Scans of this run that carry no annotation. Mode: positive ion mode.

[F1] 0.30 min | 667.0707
peak_mz | relative abundance
328.2272 | 5
460.8569 | 5
477.9827 | 6
540.0084 | 10
558.0048 | 6
578.7974 | 4
622.0275 | 100
623.0308 | 20
624.0344 | 6
624.0497 | 6

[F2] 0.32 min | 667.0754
peak_mz | relative abundance
393.9578 | 5
422.7061 | 5
457.3459 | 5
477.9812 | 5
478.9929 | 5
521.7674 | 4
539.9998 | 14
549.6982 | 5
622.0269 | 100
623.0273 | 27

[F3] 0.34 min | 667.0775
peak_mz | relative abundance
262.9689 | 5
391.9695 | 6
452.8280 | 9
455.9690 | 5
520.0155 | 6
540.0029 | 12
540.9958 | 7
622.0254 | 100
623.0352 | 14
624.0281 | 9

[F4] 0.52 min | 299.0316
peak_mz | relative abundance
180.9853 | 8
182.9928 | 8
195.9394 | 7
198.9943 | 100
200.9899 | 26
208.9892 | 65
209.9932 | 12
210.9848 | 16
241.0325 | 8
299.0331 | 11

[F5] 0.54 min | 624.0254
peak_mz | relative abundance
333.9470 | 2
393.9678 | 3
413.9773 | 3
415.9733 | 4
455.9895 | 3
475.9919 | 6
477.9946 | 3
540.0057 | 12
558.0152 | 5
622.0289 | 100

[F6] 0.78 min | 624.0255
peak_mz | relative abundance
393.9686 | 3
413.9737 | 2
415.9733 | 2
475.9941 | 2
477.9905 | 5
540.0060 | 11
541.0099 | 2
558.0169 | 4
622.0282 | 100
624.0327 | 3

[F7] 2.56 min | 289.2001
peak_mz | relative abundance
132.0685 | 12
213.1350 | 17
215.1526 | 26
216.1586 | 9
243.1512 | 100
244.1551 | 27
255.1547 | 58
260.1763 | 64
273.1601 | 20
289.2007 | 16

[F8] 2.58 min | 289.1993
peak_mz | relative abundance
131.0611 | 20
132.0681 | 19
145.0767 | 40
213.1389 | 18
215.1578 | 19
243.1508 | 75
255.1503 | 100
260.1800 | 37
273.1599 | 37
289.2030 | 22

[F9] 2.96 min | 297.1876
peak_mz | relative abundance
131.0617 | 11
134.0955 | 12
158.0740 | 12
207.1514 | 14
223.1108 | 100
224.1106 | 11
235.1191 | 14
236.1205 | 13
237.1246 | 12
255.1220 | 12

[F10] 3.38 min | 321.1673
peak_mz | relative abundance
185.1100 | 20
187.1242 | 20
200.1229 | 46
248.1021 | 31
250.0839 | 27
293.1805 | 20
294.1810 | 26
303.1594 | 19
304.1661 | 20
321.1702 | 100

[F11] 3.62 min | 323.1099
peak_mz | relative abundance
182.0707 | 10
223.1076 | 19
250.0848 | 82
251.0927 | 100
252.0954 | 37
263.0986 | 36
276.1007 | 12
305.1011 | 20
321.1336 | 12
323.1137 | 30

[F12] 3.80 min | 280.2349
peak_mz | relative abundance
96.0710 | 6
109.0747 | 7
207.1859 | 7
235.2184 | 20
236.2234 | 9
263.1243 | 7
263.2129 | 100
264.2177 | 19
278.1546 | 7
280.2378 | 45

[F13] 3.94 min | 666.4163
peak_mz | relative abundance
103.0761 | 14
113.0629 | 12
162.0516 | 12
235.1539 | 12
368.9570 | 12
422.9770 | 15
621.2227 | 12
622.0291 | 100
622.1078 | 23
623.0322 | 20

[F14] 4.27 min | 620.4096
peak_mz | relative abundance
331.9541 | 19
353.9507 | 13
393.9698 | 25
413.9788 | 18
415.9694 | 14
455.9908 | 17
475.9927 | 27
477.9906 | 44
540.0069 | 100
558.0134 | 58

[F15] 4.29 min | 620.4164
peak_mz | relative abundance
331.9531 | 16
393.9736 | 30
413.9796 | 23
455.9860 | 32
457.9818 | 24
475.9917 | 28
477.9918 | 51
540.0063 | 100
541.0142 | 17
558.0134 | 38

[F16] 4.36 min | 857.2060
peak_mz | relative abundance
107.9664 | 15
219.1757 | 100
220.1745 | 38
295.0623 | 13
304.9851 | 14
320.9584 | 15
523.2362 | 16
555.8514 | 13
622.0308 | 33
706.1030 | 14

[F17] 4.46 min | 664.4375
peak_mz | relative abundance
135.9255 | 11
290.8589 | 8
402.8474 | 8
413.8209 | 8
473.8697 | 11
488.8686 | 8
559.0206 | 9
622.0267 | 100
623.0220 | 11
661.2844 | 9

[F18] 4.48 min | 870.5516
peak_mz | relative abundance
133.0865 | 8
217.1607 | 12
233.1922 | 100
233.2607 | 8
234.1938 | 20
235.2000 | 9
622.0306 | 19
633.2686 | 8
671.6541 | 8
870.5480 | 8

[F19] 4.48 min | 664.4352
peak_mz | relative abundance
103.0749 | 14
233.1073 | 12
236.9378 | 12
303.8124 | 12
443.9778 | 14
450.9688 | 11
474.8445 | 12
558.0289 | 12
622.0252 | 100
623.0264 | 25

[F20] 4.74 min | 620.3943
peak_mz | relative abundance
331.9551 | 15
393.9737 | 22
413.9788 | 18
415.9723 | 18
455.9853 | 16
475.9908 | 24
477.9897 | 37
540.0060 | 100
541.0093 | 16
558.0186 | 34

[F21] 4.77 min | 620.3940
peak_mz | relative abundance
331.9522 | 26
393.9713 | 33
413.9780 | 14
415.9749 | 15
455.9877 | 25
475.9928 | 38
477.9838 | 43
540.0044 | 100
541.0063 | 16
558.0234 | 24

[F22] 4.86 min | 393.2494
peak_mz | relative abundance
91.0546 | 8
149.0195 | 11
152.1479 | 6
159.0906 | 10
177.1562 | 8
283.8849 | 7
347.2499 | 15
349.2555 | 13
378.2157 | 10
393.2548 | 100

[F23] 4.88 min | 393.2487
peak_mz | relative abundance
118.9286 | 9
121.0984 | 10
134.1002 | 10
159.0914 | 19
275.2010 | 11
305.1428 | 10
347.2484 | 12
349.1097 | 10
349.2747 | 23
393.2526 | 100

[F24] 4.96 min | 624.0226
peak_mz | relative abundance
393.9708 | 6
413.9765 | 4
455.9871 | 3
475.9880 | 5
477.9879 | 8
540.0053 | 14
541.0090 | 2
558.0206 | 4
622.0284 | 100
624.0233 | 2

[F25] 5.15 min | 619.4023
peak_mz | relative abundance
289.9479 | 20
351.9635 | 14
393.9715 | 23
395.9680 | 13
455.9889 | 33
475.9889 | 23
477.9896 | 45
478.9823 | 17
540.0068 | 100
558.0222 | 36

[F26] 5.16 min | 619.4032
peak_mz | relative abundance
269.9328 | 17
331.9553 | 12
351.9650 | 18
393.9706 | 30
413.9759 | 18
455.9839 | 15
475.9890 | 20
477.9881 | 36
540.0068 | 100
558.0150 | 23

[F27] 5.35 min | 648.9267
peak_mz | relative abundance
154.9693 | 10
178.1193 | 11
194.0097 | 11
222.8888 | 10
378.8693 | 11
454.8750 | 10
486.8001 | 10
539.9891 | 15
622.0295 | 100
623.0700 | 12

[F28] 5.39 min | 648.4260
peak_mz | relative abundance
177.1059 | 16
180.9692 | 12
182.9488 | 13
230.9372 | 13
329.0242 | 13
356.9893 | 16
360.9150 | 15
540.0214 | 23
542.9643 | 13
622.0299 | 100

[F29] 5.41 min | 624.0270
peak_mz | relative abundance
393.9715 | 2
415.9713 | 4
455.9931 | 3
475.9916 | 3
477.9871 | 4
540.0028 | 12
541.0047 | 2
558.0176 | 8
622.0281 | 100
624.0349 | 3

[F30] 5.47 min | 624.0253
peak_mz | relative abundance
393.9706 | 4
413.9817 | 2
415.9786 | 2
455.9888 | 4
475.9936 | 3
477.9882 | 6
540.0057 | 14
558.0161 | 4
622.0282 | 100
624.0306 | 4

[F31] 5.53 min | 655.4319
peak_mz | relative abundance
147.1008 | 15
191.1353 | 15
323.2176 | 15
345.9733 | 17
439.8707 | 16
455.9740 | 22
477.9834 | 18
494.8045 | 15
540.1137 | 16
622.0276 | 100

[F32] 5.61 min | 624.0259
peak_mz | relative abundance
331.9571 | 5
415.9741 | 3
455.9911 | 3
475.9950 | 4
477.9919 | 7
540.0057 | 14
558.0168 | 5
559.0201 | 3
622.0292 | 100
624.0325 | 3

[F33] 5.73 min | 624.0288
peak_mz | relative abundance
393.9686 | 3
415.9719 | 3
455.9944 | 7
475.9874 | 4
477.9874 | 7
540.0078 | 18
541.0151 | 3
558.0109 | 6
622.0286 | 100
624.0264 | 4

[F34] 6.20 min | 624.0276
peak_mz | relative abundance
289.9465 | 4
393.9709 | 4
415.9789 | 2
455.9890 | 3
475.9937 | 4
477.9866 | 5
540.0059 | 11
541.0015 | 4
558.0161 | 4
622.0281 | 100

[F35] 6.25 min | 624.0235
peak_mz | relative abundance
289.9451 | 2
331.9507 | 3
351.9624 | 2
393.9761 | 4
475.9944 | 2
477.9924 | 6
540.0054 | 13
541.0151 | 3
558.0195 | 4
622.0287 | 100

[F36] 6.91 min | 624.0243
peak_mz | relative abundance
331.9592 | 2
373.9610 | 2
393.9690 | 5
413.9790 | 4
415.9698 | 3
475.9949 | 4
477.9879 | 6
540.0029 | 12
622.0300 | 100
624.0334 | 5

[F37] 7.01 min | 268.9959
peak_mz | relative abundance
61.0151 | 9
68.0892 | 9
98.9834 | 100
99.9888 | 12
100.9936 | 13
160.9171 | 11
177.1035 | 11
178.9129 | 12
179.0779 | 9
240.0953 | 9

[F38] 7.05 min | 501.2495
peak_mz | relative abundance
141.0718 | 7
186.9967 | 17
256.9680 | 7
269.0040 | 10
280.9312 | 7
304.9615 | 7
317.9454 | 9
428.8666 | 7
485.2361 | 7
501.2562 | 100

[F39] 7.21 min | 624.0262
peak_mz | relative abundance
331.9578 | 3
353.9489 | 2
411.9836 | 3
456.0009 | 3
457.9962 | 2
475.9932 | 4
477.9915 | 9
540.0023 | 14
558.0171 | 8
622.0289 | 100

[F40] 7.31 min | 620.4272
peak_mz | relative abundance
125.9920 | 21
268.9835 | 18
329.9705 | 17
331.9554 | 17
351.9572 | 16
413.9856 | 30
455.9861 | 27
477.9871 | 40
540.0067 | 100
558.0119 | 39

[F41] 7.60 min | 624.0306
peak_mz | relative abundance
393.9673 | 6
413.9883 | 3
455.9837 | 3
457.9869 | 3
475.9986 | 5
477.9884 | 7
479.0002 | 3
540.0052 | 12
558.0187 | 7
622.0288 | 100

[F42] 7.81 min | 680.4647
peak_mz | relative abundance
268.9964 | 17
495.2676 | 96
496.2670 | 51
551.3309 | 100
552.3331 | 27
607.3906 | 69
608.3912 | 45
609.3969 | 15
663.4494 | 33
664.4623 | 18

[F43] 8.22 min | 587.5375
peak_mz | relative abundance
173.9895 | 60
177.0190 | 67
186.9956 | 64
202.9690 | 81
262.9764 | 84
269.0021 | 63
279.2972 | 64
303.1759 | 65
340.8961 | 100
343.2205 | 60

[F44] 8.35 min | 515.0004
peak_mz | relative abundance
104.9910 | 24
138.1045 | 13
184.8889 | 18
186.9971 | 100
187.9928 | 13
202.9888 | 12
222.8894 | 12
268.9977 | 39
351.0020 | 13
387.7935 | 12

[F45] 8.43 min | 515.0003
peak_mz | relative abundance
104.9919 | 78
130.9892 | 12
133.0869 | 15
161.0233 | 13
186.9965 | 100
223.9684 | 12
266.8971 | 12
268.9988 | 49
304.9617 | 12
389.6911 | 13

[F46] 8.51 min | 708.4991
peak_mz | relative abundance
186.9964 | 21
228.9878 | 21
495.2693 | 79
496.2647 | 33
551.3298 | 64
552.3370 | 39
607.3894 | 100
608.3990 | 22
663.4501 | 45
664.4607 | 22

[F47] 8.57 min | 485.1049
peak_mz | relative abundance
104.9919 | 70
209.0259 | 84
223.0655 | 74
224.0681 | 86
225.0560 | 63
227.0405 | 77
261.8713 | 62
283.0442 | 60
299.0673 | 64
301.0632 | 100

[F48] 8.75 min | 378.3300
peak_mz | relative abundance
104.9915 | 45
129.9848 | 100
142.9037 | 49
195.1171 | 42
213.0117 | 47
217.0766 | 47
235.9451 | 68
241.0365 | 51
249.1961 | 44
312.7691 | 52

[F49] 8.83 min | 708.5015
peak_mz | relative abundance
228.9847 | 36
439.2070 | 17
495.2671 | 100
496.2726 | 23
551.3293 | 62
552.3310 | 34
607.3942 | 55
608.3885 | 36
663.4583 | 72
664.4523 | 28

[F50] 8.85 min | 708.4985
peak_mz | relative abundance
439.2025 | 28
495.2668 | 98
496.2706 | 59
551.3304 | 100
552.3279 | 59
607.3919 | 85
608.3988 | 32
663.4572 | 76
664.4635 | 23
665.4556 | 21

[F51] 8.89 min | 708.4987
peak_mz | relative abundance
439.2030 | 26
495.2664 | 100
496.2750 | 23
551.3265 | 83
552.3314 | 21
607.3917 | 76
608.3953 | 45
609.3992 | 14
663.4495 | 77
664.4588 | 55

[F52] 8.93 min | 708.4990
peak_mz | relative abundance
228.9857 | 21
439.2063 | 26
495.2678 | 67
496.2694 | 25
551.3297 | 100
552.3375 | 28
607.3898 | 97
608.3952 | 41
663.4536 | 62
664.4573 | 33

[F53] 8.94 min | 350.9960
peak_mz | relative abundance
104.9921 | 100
184.8927 | 38
185.8875 | 9
186.9963 | 47
188.0036 | 8
260.0412 | 11
269.0032 | 13
294.0605 | 10
349.1924 | 10
349.2561 | 7

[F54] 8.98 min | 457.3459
peak_mz | relative abundance
81.0907 | 9
104.9916 | 8
129.9878 | 26
185.8919 | 10
226.9966 | 11
244.0000 | 9
250.1579 | 10
275.8689 | 9
304.9693 | 9
457.3492 | 100

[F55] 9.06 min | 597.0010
peak_mz | relative abundance
104.9923 | 34
184.8866 | 35
186.9959 | 100
229.0202 | 15
266.8908 | 18
267.8915 | 16
269.0012 | 60
270.0067 | 20
310.3170 | 20
351.0103 | 19

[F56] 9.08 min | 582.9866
peak_mz | relative abundance
104.9902 | 30
122.9771 | 27
186.9976 | 100
228.9840 | 31
254.9889 | 53
266.8912 | 26
268.9983 | 92
282.2810 | 33
299.3136 | 29
538.5504 | 39

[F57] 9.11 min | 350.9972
peak_mz | relative abundance
87.9526 | 11
104.9916 | 100
105.9945 | 8
150.1266 | 10
172.9865 | 10
177.0589 | 9
184.8893 | 24
185.9828 | 8
186.9969 | 62
269.0042 | 21

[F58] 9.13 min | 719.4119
peak_mz | relative abundance
211.9972 | 34
228.9872 | 100
307.1330 | 82
308.1397 | 41
398.3377 | 37
431.8913 | 35
474.2086 | 70
475.1899 | 59
475.2302 | 42
684.3582 | 36

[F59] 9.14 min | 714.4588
peak_mz | relative abundance
159.0802 | 45
186.9976 | 22
307.1289 | 91
308.1327 | 22
325.1395 | 25
456.1785 | 16
473.1921 | 100
474.2027 | 29
529.2452 | 19
554.3342 | 16

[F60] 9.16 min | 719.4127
peak_mz | relative abundance
104.9925 | 11
162.9520 | 8
228.9869 | 32
266.8718 | 7
267.8947 | 8
269.0014 | 11
474.2007 | 8
491.2257 | 7
557.0124 | 8
719.4229 | 100

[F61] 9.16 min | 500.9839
peak_mz | relative abundance
104.9927 | 44
105.9985 | 15
161.0134 | 13
186.9963 | 100
187.0362 | 15
231.1739 | 15
254.9842 | 20
256.9876 | 15
269.0019 | 30
270.0145 | 16

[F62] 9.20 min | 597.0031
peak_mz | relative abundance
104.9930 | 53
133.1103 | 17
186.9967 | 76
188.0005 | 30
266.8985 | 26
268.2339 | 18
269.0034 | 100
308.8875 | 21
310.3109 | 21
458.9284 | 16

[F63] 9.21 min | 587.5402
peak_mz | relative abundance
128.9576 | 100
167.0161 | 87
254.9827 | 82
268.9992 | 72
311.3122 | 80
343.2366 | 77
554.7166 | 77
584.5185 | 82
584.8825 | 72
585.5416 | 77

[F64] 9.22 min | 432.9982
peak_mz | relative abundance
56.0815 | 9
88.0946 | 10
104.9912 | 100
184.8899 | 20
186.9966 | 77
266.8831 | 9
269.0023 | 16
270.0054 | 8
430.3234 | 11
431.1774 | 15

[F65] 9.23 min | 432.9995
peak_mz | relative abundance
71.1005 | 11
104.9920 | 100
128.9533 | 12
184.8886 | 39
185.8896 | 16
186.9986 | 69
224.8898 | 10
253.8231 | 12
266.8991 | 15
269.0002 | 69

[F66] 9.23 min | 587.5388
peak_mz | relative abundance
133.0851 | 100
186.9981 | 59
209.9729 | 71
268.9982 | 95
297.0694 | 59
300.3136 | 88
409.1406 | 60
509.8850 | 60
543.0976 | 60
547.3414 | 66

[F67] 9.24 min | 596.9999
peak_mz | relative abundance
186.9970 | 83
189.9908 | 10
242.8497 | 10
266.8956 | 10
268.9994 | 100
270.0119 | 18
310.3022 | 15
311.3064 | 17
348.8925 | 12
413.0191 | 12

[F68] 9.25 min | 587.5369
peak_mz | relative abundance
187.0025 | 100
193.0122 | 69
228.9875 | 94
266.9035 | 72
269.0041 | 78
366.8420 | 70
455.0854 | 80
485.7461 | 64
585.5255 | 66
585.5955 | 82

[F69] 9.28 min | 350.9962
peak_mz | relative abundance
78.0750 | 8
104.9929 | 100
105.9953 | 9
184.8917 | 36
184.9843 | 15
185.8799 | 12
186.9972 | 92
188.0033 | 9
209.1236 | 8
349.1859 | 11

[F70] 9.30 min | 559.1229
peak_mz | relative abundance
223.0676 | 37
225.0599 | 59
226.0454 | 36
227.0419 | 39
228.9871 | 42
300.0714 | 43
356.0707 | 68
357.0693 | 100
358.0688 | 50
359.0685 | 48

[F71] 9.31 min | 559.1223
peak_mz | relative abundance
225.0611 | 100
227.0451 | 70
228.9847 | 92
270.0018 | 63
283.0559 | 60
286.0107 | 63
287.0148 | 96
355.0711 | 68
358.0753 | 94
371.1640 | 63

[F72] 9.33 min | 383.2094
peak_mz | relative abundance
135.0051 | 6
149.0349 | 6
152.0162 | 6
166.0896 | 6
184.8916 | 17
255.1429 | 7
268.1818 | 9
301.2144 | 100
302.2140 | 11
369.1402 | 9

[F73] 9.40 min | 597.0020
peak_mz | relative abundance
104.9937 | 27
184.8911 | 48
186.9983 | 100
188.0056 | 15
226.9909 | 15
266.9013 | 18
269.0009 | 63
282.2766 | 17
310.3217 | 27
372.1607 | 20

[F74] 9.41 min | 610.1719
peak_mz | relative abundance
282.2799 | 87
283.2831 | 24
285.0108 | 29
299.3109 | 35
309.3288 | 24
310.3117 | 100
327.3390 | 28
355.0694 | 58
356.0785 | 26
565.5676 | 37

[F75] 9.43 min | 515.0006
peak_mz | relative abundance
101.0659 | 10
104.9910 | 58
128.9492 | 9
184.8912 | 21
185.8851 | 9
186.9967 | 100
269.0014 | 66
270.0012 | 16
291.8890 | 11
512.3250 | 9

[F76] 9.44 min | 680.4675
peak_mz | relative abundance
186.9963 | 28
269.0001 | 34
439.2013 | 24
495.2675 | 65
496.2697 | 25
551.3334 | 100
607.3899 | 46
608.3989 | 41
663.4533 | 56
664.4652 | 20

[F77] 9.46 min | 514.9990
peak_mz | relative abundance
89.0509 | 8
104.9918 | 35
164.9230 | 11
184.8885 | 25
186.9970 | 100
188.0014 | 13
266.8899 | 10
269.0013 | 44
270.0096 | 12
346.8821 | 9

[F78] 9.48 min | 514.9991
peak_mz | relative abundance
104.9924 | 57
105.9986 | 10
184.8871 | 22
185.8959 | 19
186.9983 | 100
253.0756 | 12
266.9004 | 15
269.0020 | 62
346.7855 | 12
474.3181 | 9

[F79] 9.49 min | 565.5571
peak_mz | relative abundance
104.9930 | 31
129.9848 | 28
254.9825 | 26
281.2942 | 51
282.2812 | 100
283.2847 | 34
293.9897 | 23
310.3113 | 83
311.3170 | 30
327.3351 | 65

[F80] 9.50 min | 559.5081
peak_mz | relative abundance
99.0488 | 36
123.1139 | 34
129.9891 | 33
131.0009 | 32
187.0028 | 100
218.1387 | 41
219.0618 | 34
228.9803 | 52
512.3431 | 35
557.5198 | 33

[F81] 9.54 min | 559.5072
peak_mz | relative abundance
162.9421 | 92
170.0362 | 82
187.0041 | 77
228.9845 | 73
315.2044 | 100
320.9033 | 85
330.9694 | 93
334.8807 | 87
341.2534 | 82
357.0626 | 83

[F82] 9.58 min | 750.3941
peak_mz | relative abundance
268.9977 | 14
429.3047 | 13
682.4877 | 16
709.3817 | 72
709.4745 | 15
710.3866 | 100
711.3820 | 63
712.3720 | 20
712.3904 | 17
713.3769 | 16

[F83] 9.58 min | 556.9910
peak_mz | relative abundance
184.8871 | 100
186.9948 | 64
188.9751 | 67
192.1181 | 67
228.9847 | 67
244.8430 | 67
254.1429 | 58
269.0108 | 59
355.0777 | 87
395.1918 | 88

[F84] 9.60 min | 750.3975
peak_mz | relative abundance
229.9877 | 10
269.0080 | 13
273.1906 | 12
640.2425 | 10
709.3815 | 100
710.0975 | 12
710.3845 | 55
711.3732 | 69
712.3863 | 23
713.3600 | 12

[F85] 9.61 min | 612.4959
peak_mz | relative abundance
221.0840 | 51
281.2921 | 67
282.2832 | 100
299.3103 | 52
310.3177 | 71
311.3247 | 50
327.3387 | 78
355.0753 | 63
356.0743 | 60
566.5725 | 61

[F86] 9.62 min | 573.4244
peak_mz | relative abundance
63.0152 | 31
158.0775 | 33
184.8925 | 100
224.8867 | 35
244.8401 | 31
266.8921 | 42
350.9389 | 31
413.2090 | 31
499.4054 | 35
520.8999 | 31

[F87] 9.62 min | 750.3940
peak_mz | relative abundance
187.0007 | 24
211.1386 | 10
224.8808 | 10
268.9954 | 12
694.8715 | 10
709.3858 | 100
710.3866 | 64
710.4809 | 10
711.3818 | 81
712.3795 | 45

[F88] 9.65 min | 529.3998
peak_mz | relative abundance
187.9921 | 6
198.8739 | 7
200.8727 | 6
202.9694 | 6
214.9637 | 7
280.9619 | 7
334.9895 | 7
491.4552 | 7
522.5340 | 6
529.4064 | 100

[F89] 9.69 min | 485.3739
peak_mz | relative abundance
117.0951 | 37
129.9886 | 41
163.0868 | 42
173.0184 | 33
182.8906 | 36
184.8962 | 100
244.8896 | 38
266.9019 | 35
286.8085 | 37
483.3471 | 35

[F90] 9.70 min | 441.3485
peak_mz | relative abundance
169.1324 | 72
186.9956 | 99
202.9015 | 69
269.1887 | 75
337.2354 | 86
358.2358 | 71
359.2113 | 100
414.2520 | 67
429.8403 | 86
438.2834 | 65

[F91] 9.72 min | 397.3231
peak_mz | relative abundance
128.8680 | 86
145.0850 | 82
184.8916 | 80
185.8988 | 78
232.1065 | 88
235.2038 | 78
279.0988 | 78
349.1821 | 84
360.0261 | 92
394.2236 | 100

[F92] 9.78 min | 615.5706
peak_mz | relative abundance
184.8921 | 14
346.9708 | 13
357.0717 | 14
358.3827 | 12
371.1588 | 19
372.1741 | 13
385.1782 | 16
459.2903 | 13
612.8772 | 13
615.5765 | 100

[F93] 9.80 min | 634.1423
peak_mz | relative abundance
209.0314 | 23
269.9915 | 22
282.0798 | 21
287.0160 | 32
310.3165 | 43
327.3419 | 32
356.0766 | 32
358.0714 | 25
593.5901 | 25
634.1464 | 100

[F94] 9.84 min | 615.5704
peak_mz | relative abundance
144.0757 | 15
149.0395 | 14
184.8956 | 14
278.1955 | 15
284.2814 | 14
307.8861 | 14
515.3089 | 14
531.3661 | 17
613.5463 | 15
615.5796 | 100

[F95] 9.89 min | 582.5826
peak_mz | relative abundance
92.9914 | 4
281.2980 | 22
282.2817 | 100
283.2822 | 11
299.3080 | 35
300.3145 | 10
334.2009 | 3
519.5135 | 5
537.5386 | 12
538.5419 | 6

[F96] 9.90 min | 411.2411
peak_mz | relative abundance
149.0201 | 8
165.0811 | 9
167.0029 | 9
175.1169 | 8
277.0722 | 11
329.2454 | 100
330.2473 | 31
347.2594 | 10
369.1296 | 8
373.1679 | 8

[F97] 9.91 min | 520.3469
peak_mz | relative abundance
104.9969 | 21
251.0485 | 27
307.1088 | 86
329.2817 | 23
363.1729 | 100
363.2263 | 21
419.2392 | 64
420.2326 | 25
439.2827 | 23
517.3711 | 33

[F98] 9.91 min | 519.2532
peak_mz | relative abundance
187.0000 | 21
251.0499 | 44
252.0560 | 21
307.1124 | 71
363.1772 | 100
364.1819 | 49
419.2387 | 76
421.2444 | 31
475.2892 | 35
517.3660 | 28

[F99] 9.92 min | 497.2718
peak_mz | relative abundance
184.9004 | 10
185.0322 | 10
269.0062 | 14
351.0275 | 10
396.3466 | 10
441.2235 | 28
442.2184 | 17
443.2139 | 12
494.5642 | 12
497.2777 | 100

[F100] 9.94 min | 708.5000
peak_mz | relative abundance
439.2011 | 12
495.2694 | 87
496.2696 | 24
551.3307 | 100
552.3321 | 33
607.3923 | 97
608.3937 | 35
663.4561 | 67
664.4564 | 38
665.4594 | 8

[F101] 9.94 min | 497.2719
peak_mz | relative abundance
129.9562 | 37
188.0715 | 38
235.0545 | 38
254.9775 | 39
365.1752 | 61
415.2730 | 39
441.2125 | 100
442.2268 | 40
457.3324 | 43
494.5494 | 43

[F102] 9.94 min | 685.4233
peak_mz | relative abundance
184.8916 | 7
327.0732 | 4
421.7941 | 4
496.2621 | 9
519.2608 | 100
520.2650 | 40
521.2620 | 14
553.3301 | 5
609.3982 | 7
665.4456 | 5

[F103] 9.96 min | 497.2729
peak_mz | relative abundance
113.0972 | 10
177.1172 | 10
205.1963 | 10
255.0818 | 9
320.1981 | 9
365.1847 | 9
413.3306 | 16
441.2192 | 100
442.2190 | 38
460.2449 | 9

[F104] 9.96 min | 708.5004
peak_mz | relative abundance
439.2062 | 12
495.2700 | 83
496.2719 | 35
551.3279 | 79
552.3323 | 36
607.3928 | 75
608.3958 | 45
609.3987 | 12
663.4546 | 100
664.4581 | 44

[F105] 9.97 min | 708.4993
peak_mz | relative abundance
439.2012 | 17
495.2673 | 100
496.2711 | 26
497.2734 | 12
551.3291 | 100
552.3323 | 33
607.3923 | 73
608.3961 | 38
663.4545 | 60
664.4584 | 26

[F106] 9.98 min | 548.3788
peak_mz | relative abundance
99.0766 | 36
184.8887 | 100
185.0916 | 46
291.8958 | 30
328.9682 | 32
346.7823 | 31
371.1598 | 41
385.1774 | 44
485.3734 | 32
510.8849 | 37

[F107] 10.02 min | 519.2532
peak_mz | relative abundance
184.8855 | 37
266.8967 | 25
307.1071 | 43
361.2023 | 23
362.1811 | 23
363.1729 | 100
364.1769 | 24
375.8272 | 22
420.2267 | 30
517.3667 | 78

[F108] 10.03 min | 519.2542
peak_mz | relative abundance
141.1407 | 31
181.9774 | 30
251.0531 | 46
307.1157 | 71
307.1506 | 32
361.1971 | 42
363.1713 | 100
364.1717 | 81
477.2112 | 43
517.3740 | 54

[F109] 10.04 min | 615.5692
peak_mz | relative abundance
104.9937 | 65
130.0082 | 65
186.9937 | 82
188.1040 | 63
227.1992 | 100
228.9874 | 59
266.8903 | 68
269.0065 | 65
371.1779 | 75
372.1702 | 73

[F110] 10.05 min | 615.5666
peak_mz | relative abundance
104.9926 | 65
122.9550 | 51
184.9562 | 50
188.0275 | 56
268.9928 | 71
301.0508 | 48
343.2358 | 50
371.1657 | 100
393.2050 | 49
613.5726 | 71

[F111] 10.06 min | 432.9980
peak_mz | relative abundance
104.9896 | 65
109.0690 | 17
149.0274 | 29
158.1672 | 13
184.8903 | 49
186.9979 | 100
204.9402 | 15
207.2268 | 13
244.9547 | 12
431.2607 | 13

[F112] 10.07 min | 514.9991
peak_mz | relative abundance
104.9923 | 23
184.8929 | 75
186.9987 | 100
266.8905 | 45
266.9128 | 23
269.0044 | 49
348.9030 | 40
362.1907 | 23
411.2500 | 25
417.2679 | 25

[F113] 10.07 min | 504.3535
peak_mz | relative abundance
184.8896 | 25
235.0557 | 33
291.1167 | 82
292.1173 | 18
347.1788 | 100
348.1801 | 46
403.2423 | 35
404.2457 | 14
459.3065 | 12
460.3090 | 11

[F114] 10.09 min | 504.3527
peak_mz | relative abundance
184.8884 | 12
235.0537 | 8
236.0547 | 26
291.1182 | 43
292.1127 | 8
305.2125 | 7
343.1498 | 9
347.1784 | 100
348.1858 | 18
403.2400 | 32

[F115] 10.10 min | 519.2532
peak_mz | relative abundance
175.0460 | 38
184.8895 | 35
244.8522 | 36
251.0556 | 34
363.1680 | 50
364.1745 | 38
371.1562 | 35
481.2765 | 100
481.2830 | 35
481.3008 | 64

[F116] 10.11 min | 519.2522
peak_mz | relative abundance
162.9066 | 32
271.1533 | 34
307.1164 | 47
329.1163 | 32
357.1455 | 51
363.1781 | 87
364.1788 | 81
381.1836 | 32
510.6033 | 33
517.3774 | 100

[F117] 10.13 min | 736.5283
peak_mz | relative abundance
275.1136 | 12
331.8857 | 11
510.8059 | 13
550.0524 | 13
574.5901 | 12
681.5120 | 11
707.8104 | 16
733.5434 | 100
733.6482 | 11
734.5439 | 51

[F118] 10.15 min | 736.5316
peak_mz | relative abundance
244.9549 | 12
326.9983 | 15
428.8308 | 14
451.9430 | 12
493.3087 | 13
535.3163 | 13
627.3212 | 15
733.5420 | 100
734.5446 | 64
734.6179 | 20

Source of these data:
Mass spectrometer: impact
Material: sea surface water
Method: injection 20 uL
Extract: C18 solid-phase filter
Dataset: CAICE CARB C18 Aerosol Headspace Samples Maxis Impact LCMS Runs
